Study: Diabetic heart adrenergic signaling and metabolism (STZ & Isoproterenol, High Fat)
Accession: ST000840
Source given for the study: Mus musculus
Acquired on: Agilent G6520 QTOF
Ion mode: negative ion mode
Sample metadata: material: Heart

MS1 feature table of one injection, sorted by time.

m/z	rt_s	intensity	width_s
491.272	1031	1.2e3	20
828.991	1031	1.0e3	94
174.987	1032	9.9e2	8
275.108	1032	8.5e2	8
513.295	1033	1.1e3	37
532.312	1033	7.2e2	11
403.000	1034	7.1e2	22
418.232	1035	1.0e3	15
475.294	1035	8.5e2	8
365.890	1035	7.9e2	52
249.039	1036	1.3e3	70
294.891	1036	1.1e3	20
505.283	1036	9.8e2	14
432.268	1036	8.7e2	14
141.018	1037	7.5e2	40
211.079	1038	1.0e3	24
255.824	1039	7.1e2	35
448.268	1040	9.3e2	8
290.909	1041	1.1e3	6
311.904	1041	9.6e2	35
460.232	1041	6.8e2	15
339.036	1042	1.7e3	245
491.265	1042	1.4e3	24
530.323	1042	1.1e3	39
233.050	1042	1.0e3	6
276.051	1042	8.8e2	77
432.266	1042	8.6e2	53
403.008	1042	8.2e2	12
529.292	1042	7.1e2	8
444.247	1043	9.3e2	5
136.894	1043	9.1e2	9
209.936	1044	1.5e3	103
473.279	1044	1.5e3	113
174.956	1044	1.4e3	13
293.893	1044	1.1e3	35
263.008	1045	1.2e3	35
477.271	1045	1.1e3	25
255.235	1045	9.8e2	21
176.898	1045	8.9e2	14
991.957	1045	7.8e2	40
